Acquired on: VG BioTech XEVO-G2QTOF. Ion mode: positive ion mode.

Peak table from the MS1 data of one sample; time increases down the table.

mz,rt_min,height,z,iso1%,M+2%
110.520,9.46,2.6e2,-,-,-
141.983,9.47,3.0e2,-,-,-
141.955,9.47,3.5e2,-,-,-
158.003,9.47,3.4e2,-,-,-
154.991,9.48,2.7e2,-,-,-
113.963,9.48,2.8e2,-,-,-
199.987,9.49,2.9e2,-,-,-
113.018,9.49,4.0e2,-,-,-
143.958,9.50,2.7e2,-,-,-
154.987,9.50,2.8e2,-,-,-
100.509,9.50,2.7e2,-,-,-
110.521,9.52,2.9e2,-,-,-
158.004,9.54,3.1e2,-,-,-
113.016,9.54,4.4e2,-,-,-
182.982,9.55,4.1e2,-,-,-
112.520,9.55,3.2e2,-,-,-
223.990,9.55,2.9e2,-,-,-
109.024,9.55,2.7e2,-,-,-
141.959,9.56,4.6e2,-,-,-
182.985,9.56,5.5e2,-,-,-
143.961,9.56,3.1e2,-,-,-
110.522,9.57,2.9e2,-,-,-
223.987,9.57,2.8e2,-,-,-
182.962,9.58,3.2e2,-,-,-
186.984,9.58,4.0e2,-,-,-
141.958,9.58,3.6e2,-,-,-
140.997,9.59,3.3e2,-,-,-
110.520,9.59,3.2e2,-,-,-
171.146,9.59,2.8e2,-,-,-
141.981,9.60,2.9e2,-,-,-
182.963,9.60,2.9e2,-,-,-
186.961,9.60,3.8e2,-,-,-
171.150,9.61,2.9e2,-,-,-
154.990,9.62,2.8e2,-,-,-
186.957,9.63,6.3e2,1,14,-
171.152,9.64,3.1e2,-,-,-
140.995,9.64,3.6e2,-,-,-
110.523,9.64,3.4e2,-,-,-
223.990,9.64,3.2e2,-,-,-
143.961,9.65,3.7e2,-,-,-
171.150,9.66,3.4e2,-,-,-
154.993,9.66,2.8e2,-,-,-
112.521,9.66,3.0e2,-,-,-
131.533,9.66,3.4e2,-,-,-
110.520,9.66,3.6e2,-,-,-
223.986,9.67,3.1e2,-,-,-
186.982,9.67,4.8e2,-,-,-
141.983,9.68,3.0e2,-,-,-
140.997,9.69,3.7e2,-,-,-
141.958,9.69,2.9e2,-,-,-
182.960,9.70,3.0e2,-,-,-
182.964,9.70,3.0e2,-,-,-
141.983,9.71,2.8e2,-,-,-
171.149,9.72,2.7e2,-,-,-
113.965,9.72,2.8e2,-,-,-
141.987,9.73,2.7e2,-,-,-
267.171,9.73,2.8e2,-,-,-
141.958,9.74,3.7e2,-,-,-
182.960,9.74,2.7e2,-,-,-
182.985,9.76,5.0e2,-,-,-
186.983,9.76,5.5e2,-,-,-
156.988,9.76,2.6e2,-,-,-
204.134,9.76,5.1e2,-,-,-
195.994,9.76,3.3e2,-,-,-
171.149,9.77,2.9e2,-,-,-
199.990,9.77,2.6e2,-,-,-
223.989,9.78,4.6e2,-,-,-
141.983,9.80,3.1e2,-,-,-
110.523,9.80,2.9e2,-,-,-
235.168,9.80,4.6e2,-,-,-
154.991,9.80,2.9e2,-,-,-
112.517,9.80,4.1e2,-,-,-
163.112,9.80,3.3e2,-,-,-
260.201,9.80,2.7e2,-,-,-
219.178,9.81,4.1e2,-,-,-
182.964,9.81,3.4e2,-,-,-
113.016,9.82,5.5e2,-,-,-
235.173,9.82,4.1e2,-,-,-
195.991,9.83,3.4e2,-,-,-
186.956,9.84,5.3e2,-,-,-
171.148,9.84,2.9e2,-,-,-
186.957,9.84,6.0e2,-,-,-
158.002,9.84,3.1e2,-,-,-
186.979,9.85,4.2e2,-,-,-
112.520,9.85,4.8e2,-,-,-
126.971,9.85,3.1e2,-,-,-
130.050,9.85,2.7e2,-,-,-
113.020,9.86,3.4e2,-,-,-
143.960,9.87,3.8e2,-,-,-
182.986,9.87,5.1e2,-,-,-
223.989,9.87,4.5e2,-,-,-
140.996,9.88,2.9e2,-,-,-
131.533,9.88,3.4e2,-,-,-
186.979,9.89,4.2e2,-,-,-
113.019,9.89,3.2e2,-,-,-
139.986,9.89,5.9e2,-,-,-
110.520,9.89,3.0e2,-,-,-
223.986,9.89,3.8e2,1,22,-
182.965,9.89,3.2e2,-,-,-
195.995,9.90,3.1e2,-,-,-
154.988,9.91,2.8e2,-,-,-
186.980,9.92,4.6e2,-,-,-
154.967,9.92,2.9e2,-,-,-
182.986,9.92,4.3e2,-,-,-
182.961,9.92,3.8e2,-,-,-
186.956,9.92,5.7e2,-,-,-
141.960,9.93,4.3e2,-,-,-
113.018,9.94,5.8e2,-,-,-
112.518,9.94,5.0e2,-,-,-
158.004,9.94,3.3e2,-,-,-
186.958,9.95,5.1e2,-,-,-
149.988,9.95,2.8e2,-,-,-
100.510,9.95,2.7e2,-,-,-
195.993,9.95,3.4e2,-,-,-
223.989,9.96,4.4e2,-,-,-
182.984,9.96,4.7e2,-,-,-
182.964,9.96,3.1e2,-,-,-
158.001,9.96,2.7e2,-,-,-
113.963,9.96,2.7e2,-,-,-
140.996,9.96,4.0e2,-,-,-
143.959,9.97,3.0e2,-,-,-
186.982,9.98,5.1e2,-,-,-
182.962,9.99,4.1e2,-,-,-
195.993,9.99,3.4e2,-,-,-
131.532,9.99,3.2e2,-,-,-
140.994,10.00,3.7e2,-,-,-
182.964,10.00,3.3e2,-,-,-
182.987,10.00,4.6e2,-,-,-
154.989,10.01,2.8e2,-,-,-
186.982,10.03,6.2e2,-,-,-
140.996,10.03,4.4e2,-,-,-
195.993,10.03,2.9e2,-,-,-
141.984,10.04,3.7e2,-,-,-
186.960,10.04,3.4e2,-,-,-
284.911,10.04,2.7e2,-,-,-
182.981,10.04,2.8e2,-,-,-
131.534,10.06,4.1e2,-,-,-
195.996,10.06,3.5e2,-,-,-
156.991,10.06,2.6e2,-,-,-
171.148,10.06,3.0e2,-,-,-
112.518,10.07,5.5e2,-,-,-
140.994,10.07,4.3e2,-,-,-
186.958,10.07,4.7e2,-,-,-
126.973,10.09,2.8e2,-,-,-
154.988,10.09,3.5e2,-,-,-
195.991,10.09,3.3e2,-,-,-
110.519,10.09,4.0e2,-,-,-
110.522,10.10,3.2e2,-,-,-
154.967,10.10,4.0e2,-,-,-
223.993,10.10,4.4e2,-,-,-
182.985,10.11,4.4e2,-,-,-
100.510,10.11,2.8e2,-,-,-
186.981,10.11,6.4e2,-,-,-
112.521,10.11,4.8e2,-,-,-
113.017,10.12,5.7e2,-,-,-
131.534,10.12,3.7e2,-,-,-
141.958,10.12,3.0e2,-,-,-
335.276,10.13,3.8e2,-,-,-
100.511,10.13,2.6e2,-,-,-
186.957,10.13,3.6e2,-,-,-
335.282,10.14,3.3e2,-,-,-
140.996,10.15,4.0e2,-,-,-
186.957,10.15,5.0e2,-,-,-
171.151,10.16,3.0e2,-,-,-
109.521,10.17,2.7e2,-,-,-
223.993,10.18,4.2e2,-,-,-
182.986,10.18,4.8e2,-,-,-
131.533,10.18,4.3e2,-,-,-
158.005,10.18,3.0e2,-,-,-
149.988,10.19,3.0e2,-,-,-
154.966,10.19,3.1e2,-,-,-
158.965,10.19,4.6e2,-,-,-
186.957,10.20,4.7e2,-,-,-
186.981,10.20,4.2e2,-,-,-
186.955,10.20,3.2e2,1,21,-
112.521,10.21,3.6e2,-,-,-
178.991,10.23,2.7e2,-,-,-
195.993,10.23,5.4e2,-,-,-
297.146,10.23,2.9e2,-,-,-
110.522,10.24,3.4e2,-,-,-
281.169,10.24,2.9e2,-,-,-
182.987,10.24,4.5e2,-,-,-
185.115,10.24,3.1e2,-,-,-
100.509,10.24,3.6e2,-,-,-
171.149,10.25,3.2e2,-,-,-
154.990,10.25,3.0e2,-,-,-
186.985,10.25,3.6e2,-,-,-
185.118,10.25,3.6e2,-,-,-
111.043,10.26,2.7e2,-,-,-
284.907,10.26,2.7e2,-,-,-
186.955,10.27,3.5e2,-,-,-
201.977,10.27,3.0e2,-,-,-
141.982,10.27,3.0e2,-,-,-
156.991,10.28,3.4e2,-,-,-
186.982,10.29,6.2e2,-,-,-
186.958,10.29,4.7e2,-,-,-
143.958,10.29,2.7e2,-,-,-
142.991,10.29,2.6e2,-,-,-
171.150,10.29,3.0e2,-,-,-
186.955,10.30,3.4e2,-,-,-
